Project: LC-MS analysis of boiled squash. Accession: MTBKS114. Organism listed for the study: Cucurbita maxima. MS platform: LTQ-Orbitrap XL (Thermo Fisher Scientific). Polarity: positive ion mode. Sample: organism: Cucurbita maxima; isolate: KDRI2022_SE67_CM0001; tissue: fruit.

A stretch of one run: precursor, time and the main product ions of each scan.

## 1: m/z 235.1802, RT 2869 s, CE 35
85.995; 100 | 87.109; 5

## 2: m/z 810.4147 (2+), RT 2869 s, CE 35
666.024; 19 | 679.770; 50 | 680.395; 15 | 722.469; 14 | 736.303; 100 | 736.906; 28 | 787.825; 18 | 1065.445; 14 | 1164.478; 34 | 1221.440; 12

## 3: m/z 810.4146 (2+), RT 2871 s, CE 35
666.014; 14 | 679.941; 52 | 722.566; 16 | 736.450; 100 | 787.735; 11 | 793.297; 9 | 801.727; 7 | 1065.457; 10 | 1164.437; 24 | 1221.443; 11

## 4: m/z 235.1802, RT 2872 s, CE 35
86.002; 100 | 87.018; 5

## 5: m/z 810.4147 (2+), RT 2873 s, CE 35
666.005; 15 | 679.773; 47 | 680.382; 11 | 722.482; 16 | 736.468; 100 | 787.947; 18 | 793.151; 8 | 1065.412; 9 | 1164.495; 27 | 1221.503; 12

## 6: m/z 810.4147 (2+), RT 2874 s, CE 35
666.000; 15 | 679.963; 59 | 722.488; 18 | 736.499; 100 | 787.781; 12 | 793.145; 9 | 801.742; 8 | 1065.355; 12 | 1164.463; 26 | 1221.519; 12

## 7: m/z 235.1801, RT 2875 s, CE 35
86.012; 100 | 86.996; 5

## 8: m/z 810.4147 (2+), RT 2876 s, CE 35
665.995; 16 | 679.763; 42 | 680.424; 12 | 722.499; 13 | 736.458; 100 | 787.980; 18 | 801.704; 9 | 1065.406; 10 | 1164.501; 23 | 1221.472; 10

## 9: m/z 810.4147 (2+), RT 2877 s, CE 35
666.034; 15 | 679.784; 41 | 680.453; 14 | 722.554; 13 | 736.436; 100 | 787.974; 18 | 1065.363; 12 | 1164.459; 23 | 1165.556; 8 | 1221.482; 10

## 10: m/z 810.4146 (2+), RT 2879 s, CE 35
666.013; 15 | 679.705; 42 | 680.389; 16 | 722.525; 15 | 736.454; 100 | 787.930; 17 | 793.110; 8 | 1065.408; 10 | 1164.451; 23 | 1221.497; 11

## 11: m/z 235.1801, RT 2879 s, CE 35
86.006; 100 | 87.015; 6

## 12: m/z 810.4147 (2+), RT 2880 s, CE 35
666.036; 16 | 679.926; 57 | 722.488; 16 | 736.473; 100 | 787.750; 15 | 793.070; 9 | 1065.474; 10 | 1164.495; 26 | 1165.571; 7 | 1221.477; 11
